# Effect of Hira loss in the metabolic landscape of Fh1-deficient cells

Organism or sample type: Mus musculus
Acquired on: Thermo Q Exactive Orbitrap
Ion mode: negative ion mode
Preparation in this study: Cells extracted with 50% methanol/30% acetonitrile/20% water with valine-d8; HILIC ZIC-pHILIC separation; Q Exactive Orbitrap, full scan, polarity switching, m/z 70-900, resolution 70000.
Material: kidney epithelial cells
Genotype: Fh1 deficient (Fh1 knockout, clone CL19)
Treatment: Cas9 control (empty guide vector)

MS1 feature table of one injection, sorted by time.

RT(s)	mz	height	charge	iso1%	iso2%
177	173.093	7.4e4	-	-	-
179	130.051	6.8e5	1	6	-
179	155.002	1.7e5	-	-	-
179	219.165	8.8e4	-	-	-
179	204.088	7.5e4	-	-	-
180	144.030	2.8e5	-	-	-
180	166.062	9.4e4	-	-	-
180	249.063	8.1e4	-	-	-
180	251.149	7.6e4	-	-	-
181	175.062	1.2e5	-	-	-
181	180.034	1.2e5	-	-	-
182	180.042	1.7e5	-	-	-
184	103.999	1.0e6	-	-	-
184	196.073	2.6e5	-	-	-
184	203.104	1.8e5	-	-	-
186	144.067	2.1e5	-	-	-
186	364.038	1.7e5	-	-	-
187	288.090	9.4e4	-	-	-
187	219.186	8.8e4	-	-	-
187	148.008	8.3e4	-	-	-
188	339.984	9.4e4	-	-	-
189	78.919	2.0e5	-	-	-
190	80.965	3.1e5	-	-	-
190	142.051	2.2e5	-	-	-
190	216.088	1.8e5	-	-	-
190	79.956	1.1e5	-	-	-
190	208.119	1.1e5	-	-	-
190	167.054	9.5e4	-	-	-
190	184.109	7.8e4	-	-	-
191	202.073	7.0e4	-	-	-
192	129.092	9.9e5	-	-	-
192	194.046	1.6e5	-	-	-
192	190.037	1.0e5	-	-	-
192	140.920	7.9e4	-	-	-
194	112.052	5.5e5	-	-	-
194	83.025	1.2e5	-	-	-
194	106.041	1.1e5	-	-	-
195	80.965	2.4e5	-	-	-
195	89.021	2.1e5	-	-	-
195	199.073	1.3e5	-	-	-
196	82.954	7.6e5	-	-	-
196	196.029	2.8e5	-	-	-
196	84.951	2.4e5	-	-	-
196	128.040	1.8e5	-	-	-
196	150.017	1.6e5	-	-	-
196	166.062	9.0e4	-	-	-
196	256.920	8.6e4	-	-	-
196	169.066	7.7e4	-	-	-
196	150.023	7.0e4	-	-	-
197	250.037	1.2e5	-	-	-
198	181.051	9.5e5	1	10	-
198	89.021	4.1e5	-	-	-
198	355.099	1.1e5	-	-	-
198	244.171	7.6e4	-	-	-
198	550.213	7.0e4	-	-	-
199	264.743	2.5e5	-	-	-
199	270.739	1.8e5	-	-	-
199	256.087	1.5e5	-	-	-
199	74.025	1.1e5	-	-	-
199	279.069	8.3e4	-	-	-
199	272.884	7.8e4	-	-	-
201	268.740	4.6e5	-	-	-
201	266.741	4.4e5	-	-	-
201	125.900	1.7e5	-	-	-
201	203.068	6.9e4	-	-	-
202	84.009	4.1e5	-	-	-
202	89.047	2.4e5	-	-	-
202	128.030	1.4e5	-	-	-
202	89.033	1.3e5	-	-	-
202	89.014	1.3e5	-	-	-
202	336.899	8.9e4	-	-	-
203	115.021	6.4e5	-	-	-
203	192.998	5.0e5	-	-	-
203	71.014	1.8e5	-	-	-
203	114.025	1.7e5	-	-	-
203	166.041	9.5e4	-	-	-
204	298.990	3.8e5	-	-	-
204	377.143	2.8e5	-	-	-
204	211.009	2.6e5	-	-	-
204	289.986	2.1e5	-	-	-
204	155.108	1.2e5	-	-	-
204	312.973	1.1e5	-	-	-
204	183.078	7.3e4	-	-	-
205	269.980	4.2e5	-	-	-
205	366.964	3.1e5	-	-	-
205	254.883	1.9e5	-	-	-
205	217.053	1.7e5	-	-	-
205	322.042	1.2e5	-	-	-
205	479.222	1.1e5	-	-	-
205	272.973	1.1e5	-	-	-
205	168.059	9.6e4	-	-	-
205	284.268	9.3e4	-	-	-
206	147.045	8.4e5	1	11	-
206	287.991	3.9e5	-	-	-
206	235.073	2.4e5	-	-	-
206	343.064	2.4e5	-	-	-
206	164.064	2.4e5	-	-	-
206	348.954	2.1e5	-	-	-
206	379.979	1.9e5	-	-	-
206	133.032	1.8e5	-	-	-
